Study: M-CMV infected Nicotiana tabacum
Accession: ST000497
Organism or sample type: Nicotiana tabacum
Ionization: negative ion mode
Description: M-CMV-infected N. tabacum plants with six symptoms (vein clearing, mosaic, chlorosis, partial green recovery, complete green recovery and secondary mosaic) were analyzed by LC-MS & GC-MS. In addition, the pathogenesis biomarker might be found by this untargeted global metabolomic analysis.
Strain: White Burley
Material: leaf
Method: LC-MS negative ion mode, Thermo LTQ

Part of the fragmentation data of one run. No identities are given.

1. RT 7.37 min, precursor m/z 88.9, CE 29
88.8,"999"  88.1,"86"

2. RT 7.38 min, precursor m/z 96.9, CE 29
96.7,"999"  52.8,"33"

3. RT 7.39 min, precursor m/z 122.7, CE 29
122.9,"999"  103.8,"217"  105.0,"115"  93.9,"93"  80.1,"57"  58.8,"47"  77.9,"43"  75.8,"31"
59.8,"28"

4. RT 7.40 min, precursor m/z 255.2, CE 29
255.3,"999"  237.1,"596"  211.2,"205"  244.9,"131"  241.9,"118"  223.9,"78"  212.2,"70"  247.0,"68"
227.2,"66"  243.1,"63"

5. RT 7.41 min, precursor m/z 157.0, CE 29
157.0,"999"  112.9,"40"  138.9,"29"  110.9,"8"  137.9,"8"  114.0,"7"  111.8,"6"  126.9,"6"
128.9,"6"

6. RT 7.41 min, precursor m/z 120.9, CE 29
120.8,"999"  92.8,"143"  102.9,"62"  92.1,"47"  100.6,"16"  76.9,"12"  60.8,"12"

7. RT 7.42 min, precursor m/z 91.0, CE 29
90.7,"999"  88.8,"11"  70.7,"10"  72.9,"1"

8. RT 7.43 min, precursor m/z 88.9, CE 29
88.7,"999"

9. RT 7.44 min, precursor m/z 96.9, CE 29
96.7,"999"  52.8,"35"

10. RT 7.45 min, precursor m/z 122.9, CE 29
122.7,"999"  77.9,"67"  103.9,"44"  59.7,"40"  94.0,"26"  95.0,"15"  104.9,"14"  78.9,"12"

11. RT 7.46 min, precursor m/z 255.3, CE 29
255.2,"999"  237.2,"367"  230.9,"167"  242.8,"157"  224.6,"74"  234.0,"66"  245.7,"63"  232.3,"59"
238.0,"56"  227.0,"46"

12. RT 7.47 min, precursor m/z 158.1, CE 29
158.0,"999"  112.9,"31"  138.9,"25"  140.9,"12"  114.0,"8"  110.9,"7"  129.0,"7"  99.0,"6"

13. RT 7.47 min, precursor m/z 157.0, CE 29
157.0,"999"  138.9,"34"  112.8,"33"  114.0,"7"  129.0,"7"

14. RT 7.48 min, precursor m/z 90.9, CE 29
90.8,"999"  88.9,"8"  75.0,"2"

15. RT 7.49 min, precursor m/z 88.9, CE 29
88.8,"999"

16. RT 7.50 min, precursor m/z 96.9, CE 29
96.8,"999"  52.8,"37"
